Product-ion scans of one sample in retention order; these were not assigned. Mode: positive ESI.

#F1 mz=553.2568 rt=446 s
> 50 %	551.493 / 551.635 / 553.254
15–50 %	117.954 / 214.936 / 216.921 / 354.261 / 364.122 / 405.174 / 550.583 / 550.626
≤ 15 %	228.019 / 248.906 / 253.182 / 294.011 / 298.360 / 431.144 / 439.033

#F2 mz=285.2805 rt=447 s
> 50 %	285.283
15–50 %	205.193 / 225.875 / 248.246 / 270.249
≤ 15 %	270.151 / 283.303

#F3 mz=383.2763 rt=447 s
> 50 %	383.273
15–50 %	135.076
≤ 15 %	172.144 / 236.990 / 281.327 / 291.265 / 313.213 / 315.962 / 346.251 / 361.252 / 381.334

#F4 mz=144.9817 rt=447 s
> 50 %	121.964 / 144.980
≤ 15 %	103.944 / 131.952 / 131.966

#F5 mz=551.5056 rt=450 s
> 50 %	253.254 / 283.264 / 370.244 / 429.237 / 453.332 / 505.353 / 527.683 / 539.474
15–50 %	549.481

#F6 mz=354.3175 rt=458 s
> 50 %	331.300 / 354.321
15–50 %	313.294
≤ 15 %	89.041 / 95.014 / 103.059 / 107.051 / 113.078 / 149.095 / 183.159 / 261.223 / 295.273 / 296.113 / 315.293 / 332.296 / 333.311 / 349.314 / 352.256

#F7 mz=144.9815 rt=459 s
> 50 %	103.958 / 121.965 / 144.980

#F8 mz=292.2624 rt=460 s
> 50 %	292.265
≤ 15 %	181.040 / 270.028 / 275.200

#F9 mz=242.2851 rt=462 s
> 50 %	242.286
≤ 15 %	179.971

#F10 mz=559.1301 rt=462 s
> 50 %	559.129
15–50 %	375.064
≤ 15 %	83.089 / 177.128 / 246.992 / 292.266 / 299.076 / 301.056 / 309.138 / 312.998 / 355.082 / 357.063 / 363.837 / 372.103 / 373.103 / 523.131 / 557.194 / 557.543

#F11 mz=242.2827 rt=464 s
> 50 %	242.284
15–50 %	241.222

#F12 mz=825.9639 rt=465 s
> 50 %	825.964
15–50 %	198.979 / 245.893 / 357.910 / 406.321 / 423.188 / 475.160 / 487.919
≤ 15 %	321.927 / 338.893 / 378.250 / 411.938 / 561.906 / 583.909 / 693.930 / 694.977 / 767.434 / 791.234

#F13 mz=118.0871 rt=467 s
> 50 %	118.085
≤ 15 %	117.963

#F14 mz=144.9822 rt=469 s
> 50 %	121.966 / 144.980
15–50 %	103.955
≤ 15 %	122.142 / 123.964 / 131.956 / 132.041

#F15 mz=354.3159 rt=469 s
> 50 %	331.304 / 354.318
15–50 %	332.306
≤ 15 %	87.011 / 99.063 / 117.070 / 147.078 / 167.110 / 235.207 / 275.238 / 277.177 / 295.290 / 313.294 / 315.302 / 332.246 / 333.322 / 349.315 / 350.321

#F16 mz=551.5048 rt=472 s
> 50 %	551.504
15–50 %	145.089 / 167.086 / 298.294 / 298.341 / 309.167
≤ 15 %	291.154 / 299.353 / 449.174 / 491.236 / 492.482 / 545.953 / 549.340

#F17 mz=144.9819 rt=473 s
> 50 %	121.966 / 144.980
15–50 %	131.963
≤ 15 %	103.955 / 117.960 / 123.960 / 132.968

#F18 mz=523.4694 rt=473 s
> 50 %	523.470
≤ 15 %	190.165 / 225.220 / 239.082 / 256.263 / 270.305 / 289.887 / 299.355 / 309.154 / 381.288 / 481.224 / 483.271 / 503.147 / 521.032 / 521.934

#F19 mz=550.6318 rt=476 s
> 50 %	550.631
≤ 15 %	95.086 / 109.099 / 166.937 / 207.210 / 239.237 / 279.130 / 298.333 / 342.197 / 429.272 / 515.384 / 515.991 / 547.157

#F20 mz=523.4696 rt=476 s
> 50 %	523.472
≤ 15 %	95.084 / 97.101 / 101.065 / 109.102 / 111.116 / 158.122 / 166.124 / 175.134 / 251.125 / 270.289 / 293.279 / 298.349 / 349.146 / 378.285 / 520.714 / 521.335 / 521.586

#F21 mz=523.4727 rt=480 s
> 50 %	523.468
≤ 15 %	95.083 / 97.096 / 109.103 / 117.080 / 124.081 / 125.140 / 155.013 / 176.136 / 296.335 / 298.347 / 385.852 / 445.277 / 453.363 / 485.425 / 507.416 / 509.462 / 520.527

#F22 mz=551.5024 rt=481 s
> 50 %	551.506
15–50 %	97.098
≤ 15 %	77.025 / 298.342 / 302.095 / 326.247 / 367.174 / 549.421 / 549.471

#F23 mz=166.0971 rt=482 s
> 50 %	166.099
≤ 15 %	124.088

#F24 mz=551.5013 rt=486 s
> 50 %	551.502
15–50 %	95.082 / 109.102 / 156.992 / 253.252 / 257.851 / 291.214 / 298.345 / 299.366 / 300.354 / 339.326 / 353.131 / 512.235
≤ 15 %	175.942 / 225.220 / 260.913 / 281.111 / 417.368

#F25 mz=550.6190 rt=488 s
> 50 %	550.624
≤ 15 %	109.101 / 117.090 / 164.934 / 270.310 / 291.235 / 298.350 / 361.098 / 494.007 / 510.843 / 526.994 / 548.404

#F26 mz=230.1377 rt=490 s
> 50 %	189.109
15–50 %	194.577

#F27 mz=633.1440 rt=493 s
> 50 %	633.149
15–50 %	225.050 / 372.104 / 373.103
≤ 15 %	115.067 / 137.130 / 268.263 / 287.003 / 302.060 / 357.081 / 371.107 / 375.093 / 376.077 / 378.077 / 393.073 / 490.366 / 529.499 / 617.423

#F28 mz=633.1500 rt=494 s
> 50 %	633.149
15–50 %	212.089 / 223.068 / 223.895 / 225.056 / 271.114 / 357.060 / 373.083 / 375.106 / 629.489
≤ 15 %	194.995 / 225.093 / 374.100 / 432.107 / 528.630 / 626.428 / 631.354 / 631.561

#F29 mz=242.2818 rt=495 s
> 50 %	184.885

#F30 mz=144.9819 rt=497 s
> 50 %	121.966 / 144.979
≤ 15 %	103.947 / 121.937 / 122.156 / 122.966 / 131.962

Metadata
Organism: Staphylococcus aureus
MS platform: maXis
Clinical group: atopic dermatitis
Extract: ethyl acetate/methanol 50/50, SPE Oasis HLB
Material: bacterial isolate extract
Project: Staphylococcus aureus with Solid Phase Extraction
